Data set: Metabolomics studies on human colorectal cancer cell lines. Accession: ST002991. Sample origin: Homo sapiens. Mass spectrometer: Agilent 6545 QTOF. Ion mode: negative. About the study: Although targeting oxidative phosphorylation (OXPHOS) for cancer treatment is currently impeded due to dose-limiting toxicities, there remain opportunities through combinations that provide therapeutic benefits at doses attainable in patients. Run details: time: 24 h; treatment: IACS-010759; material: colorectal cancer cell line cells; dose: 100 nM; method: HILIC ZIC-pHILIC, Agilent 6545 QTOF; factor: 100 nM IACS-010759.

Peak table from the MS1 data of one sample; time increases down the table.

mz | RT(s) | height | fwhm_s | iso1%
357.076 | 1036 | 3.4e3 | 14 | -
160.062 | 1036 | 3.0e3 | 15 | -
231.004 | 1036 | 2.8e3 | 20 | -
397.068 | 1036 | 2.2e3 | 14 | -
270.075 | 1037 | 9.2e3 | 12 | -
205.071 | 1037 | 6.4e3 | 19 | -
270.095 | 1037 | 5.6e3 | 11 | -
87.009 | 1037 | 2.6e3 | 28 | -
288.075 | 1037 | 2.5e3 | 5 | -
482.090 | 1037 | 2.4e3 | 11 | -
439.053 | 1037 | 2.2e3 | 11 | -
101.072 | 1038 | 1.1e4 | 16 | -
292.078 | 1038 | 1.0e4 | 11 | -
101.084 | 1038 | 5.6e3 | 16 | -
207.036 | 1038 | 4.7e3 | 14 | -
293.060 | 1038 | 3.8e3 | 18 | -
573.017 | 1038 | 2.6e3 | 13 | -
179.056 | 1039 | 1.0e4 | 19 | -
179.072 | 1039 | 5.2e3 | 19 | -
314.039 | 1039 | 4.3e3 | 14 | -
273.006 | 1039 | 3.8e3 | 17 | -
118.064 | 1039 | 2.3e3 | 41 | -
273.027 | 1039 | 2.2e3 | 8 | -
331.000 | 1039 | 2.7e3 | 47 | -
205.088 | 1040 | 2.9e3 | 16 | -
207.056 | 1040 | 2.5e3 | 12 | -
420.002 | 1040 | 2.4e3 | 13 | -
242.070 | 1040 | 2.3e3 | 20 | -
81.964 | 1041 | 2.6e3 | 20 | -
81.954 | 1042 | 4.5e3 | 20 | -
1045.006 | 1044 | 1.1e4 | 23 | 27
444.995 | 1044 | 2.9e3 | 3 | -
170.997 | 1044 | 2.4e3 | 30 | -
345.000 | 1045 | 2.7e3 | 37 | -
271.023 | 1046 | 8.1e3 | 16 | -
487.098 | 1046 | 3.1e3 | 16 | -
297.972 | 1046 | 9.4e3 | 14 | -
297.991 | 1047 | 4.3e3 | 14 | -
375.949 | 1048 | 1.0e4 | 14 | -
267.072 | 1048 | 6.4e3 | 19 | -
775.050 | 1048 | 3.0e3 | 16 | -
234.925 | 1048 | 2.9e3 | 8 | -
376.964 | 1048 | 2.9e3 | 13 | -
753.068 | 1048 | 2.6e3 | 14 | -
156.959 | 1048 | 2.5e3 | 13 | -
482.930 | 1048 | 2.2e3 | 11 | -
323.028 | 1049 | 9.7e3 | 18 | 18
164.000 | 1049 | 3.4e3 | 22 | -
234.922 | 1049 | 3.4e3 | 12 | -
267.091 | 1049 | 3.3e3 | 18 | -
114.020 | 1049 | 2.9e3 | 19 | -
444.995 | 1049 | 2.2e3 | 3 | -
323.048 | 1050 | 5.3e3 | 18 | -
118.051 | 1050 | 4.5e3 | 41 | -
335.934 | 1050 | 4.3e3 | 16 | -
377.944 | 1050 | 2.4e3 | 14 | -
335.957 | 1050 | 2.2e3 | 15 | -
131.060 | 1051 | 6.4e3 | 21 | -
208.985 | 1051 | 5.3e3 | 16 | -
710.045 | 1051 | 3.9e3 | 22 | -
269.963 | 1051 | 3.0e3 | 18 | -
294.923 | 1051 | 2.7e3 | 6 | -
79.004 | 1051 | 2.5e3 | 39 | -
797.031 | 1052 | 2.6e3 | 14 | 36
441.898 | 1052 | 3.8e3 | 17 | -
672.045 | 1052 | 2.9e3 | 5 | -
481.891 | 1052 | 2.6e3 | 14 | -
441.923 | 1052 | 2.3e3 | 16 | -
613.139 | 1053 | 9.7e3 | 17 | 24
650.037 | 1053 | 6.9e3 | 18 | -
120.053 | 1053 | 4.6e3 | 8 | -
352.097 | 1053 | 3.2e3 | 34 | -
632.068 | 1053 | 2.2e3 | 20 | -
672.017 | 1054 | 4.9e3 | 18 | 24
209.003 | 1054 | 2.4e3 | 7 | -
755.999 | 1056 | 2.9e3 | 15 | -
394.997 | 1057 | 3.0e3 | 11 | -
154.037 | 1057 | 2.8e3 | 65 | -
292.911 | 1058 | 3.1e3 | 24 | -
444.996 | 1058 | 2.4e3 | 17 | -
61.004 | 1059 | 5.6e3 | 62 | -
294.924 | 1061 | 4.9e3 | 8 | -
234.923 | 1062 | 4.2e3 | 57 | -
78.959 | 1062 | 6.1e3 | 9 | -
234.942 | 1062 | 2.9e3 | 5 | -
214.914 | 1063 | 2.5e3 | 41 | -
400.890 | 1064 | 3.8e3 | 10 | -
214.066 | 1064 | 8.3e3 | 20 | -
112.040 | 1064 | 2.3e3 | 32 | -
129.019 | 1065 | 8.5e3 | 18 | -
71.015 | 1066 | 4.5e3 | 11 | -
155.962 | 1066 | 4.1e3 | 24 | -
294.981 | 1066 | 2.2e3 | 26 | -
334.895 | 1066 | 1.0e4 | 43 | -
129.033 | 1066 | 4.2e3 | 20 | -
103.040 | 1066 | 2.9e3 | 16 | -
117.033 | 1067 | 1.1e4 | 18 | -
144.975 | 1067 | 3.3e3 | 24 | -
71.025 | 1067 | 2.4e3 | 16 | -
99.009 | 1069 | 2.9e3 | 14 | -
168.990 | 1070 | 2.6e3 | 21 | -
231.002 | 1070 | 2.3e3 | 5 | -
158.007 | 1070 | 2.2e3 | 14 | -
60.994 | 1071 | 9.8e3 | 55 | -
440.860 | 1071 | 5.6e3 | 39 | -
275.124 | 1071 | 4.5e3 | 15 | -
281.001 | 1071 | 3.0e3 | 23 | -
156.947 | 1071 | 5.5e3 | 30 | -
560.898 | 1072 | 6.9e3 | 14 | -
334.915 | 1073 | 5.3e3 | 44 | -
400.890 | 1074 | 5.1e3 | 13 | -
603.986 | 1074 | 2.6e3 | 14 | -
506.856 | 1074 | 2.3e3 | 13 | -
294.923 | 1075 | 6.9e3 | 36 | -
352.097 | 1075 | 2.7e3 | 9 | -
546.822 | 1075 | 2.5e3 | 34 | -
275.144 | 1075 | 2.2e3 | 19 | -
440.884 | 1076 | 3.0e3 | 5 | -
824.721 | 1076 | 2.3e3 | 32 | -
400.867 | 1077 | 1.0e4 | 39 | -
417.093 | 1077 | 3.7e3 | 10 | -
334.124 | 1077 | 2.9e3 | 18 | -
189.030 | 1078 | 3.8e3 | 24 | -
122.982 | 1079 | 1.1e4 | 85 | -
174.971 | 1079 | 5.0e3 | 9 | -
189.012 | 1079 | 4.3e3 | 18 | -
228.950 | 1079 | 6.9e3 | 47 | -
74.035 | 1079 | 5.9e3 | 24 | -
126.017 | 1079 | 5.2e3 | 21 | -
506.830 | 1079 | 3.8e3 | 36 | -
126.031 | 1079 | 2.9e3 | 24 | -
377.936 | 1079 | 2.9e3 | 21 | -
443.909 | 1079 | 2.8e3 | 7 | -
469.943 | 1080 | 2.7e3 | 134 | -
156.948 | 1081 | 5.1e3 | 10 | -
188.017 | 1081 | 4.3e3 | 15 | -
144.027 | 1082 | 2.2e3 | 22 | -
231.059 | 1083 | 7.0e3 | 14 | -
162.960 | 1083 | 3.7e3 | 47 | -
443.907 | 1083 | 2.9e3 | 17 | -
483.899 | 1083 | 2.4e3 | 18 | -
278.000 | 1083 | 3.8e3 | 20 | -
339.925 | 1083 | 2.5e3 | 9 | -
231.077 | 1084 | 3.6e3 | 14 | -
612.794 | 1084 | 2.6e3 | 30 | -
247.446 | 1084 | 2.3e3 | 8 | -
120.053 | 1086 | 4.8e3 | 49 | -
337.966 | 1086 | 2.3e3 | 14 | -
188.034 | 1087 | 3.6e3 | 27 | -
188.955 | 1087 | 7.5e3 | 93 | -
417.096 | 1087 | 3.4e3 | 4 | -
394.997 | 1087 | 3.0e3 | 41 | -
325.113 | 1089 | 6.8e3 | 19 | 19
322.044 | 1089 | 2.3e3 | 17 | -
325.134 | 1089 | 3.1e3 | 16 | -
231.004 | 1091 | 2.6e3 | 42 | -
337.926 | 1093 | 4.8e3 | 62 | -
259.922 | 1093 | 2.2e3 | 28 | -
352.098 | 1096 | 2.6e3 | 18 | -
352.861 | 1097 | 4.2e3 | 30 | -
436.842 | 1097 | 2.5e3 | 24 | -
224.915 | 1098 | 2.6e3 | 24 | -
458.825 | 1098 | 2.2e3 | 27 | -
101.036 | 1099 | 8.2e3 | 17 | -
259.022 | 1100 | 8.6e3 | 22 | -
237.142 | 1100 | 3.5e3 | 49 | -
286.889 | 1100 | 3.1e3 | 22 | -
331.000 | 1100 | 2.5e3 | 31 | -
571.929 | 1101 | 2.6e3 | 6 | -
852.103 | 1102 | 3.0e3 | 17 | -
426.020 | 1102 | 2.3e3 | 20 | -
145.029 | 1103 | 6.3e3 | 17 | -
102.056 | 1103 | 2.3e3 | 12 | -
103.004 | 1104 | 5.1e3 | 15 | -
103.016 | 1104 | 3.0e3 | 16 | -
382.548 | 1104 | 2.6e3 | 14 | -
158.944 | 1104 | 2.5e3 | 16 | -
417.095 | 1105 | 4.0e3 | 14 | -
339.924 | 1105 | 2.4e3 | 18 | -
494.994 | 1105 | 2.2e3 | 5 | -
168.991 | 1106 | 2.5e3 | 20 | -
549.951 | 1108 | 6.8e3 | 18 | 20
352.097 | 1108 | 3.0e3 | 32 | -
231.004 | 1108 | 2.5e3 | 18 | -
571.932 | 1110 | 3.9e3 | 16 | -
417.096 | 1110 | 3.6e3 | 5 | -
506.990 | 1112 | 6.0e3 | 18 | -
593.913 | 1112 | 2.8e3 | 19 | -
394.997 | 1112 | 2.5e3 | 7 | -
156.946 | 1114 | 5.3e3 | 44 | -
333.079 | 1115 | 8.9e3 | 19 | -
238.978 | 1115 | 4.6e3 | 37 | -
234.942 | 1116 | 2.4e3 | 16 | -
400.890 | 1117 | 3.5e3 | 45 | -
155.012 | 1117 | 2.3e3 | 5 | -
238.996 | 1117 | 2.2e3 | 24 | -
257.924 | 1117 | 2.7e3 | 10 | -
72.018 | 1120 | 2.4e3 | 13 | -
1054.012 | 1122 | 4.7e3 | 18 | -
72.994 | 1122 | 3.6e3 | 16 | -
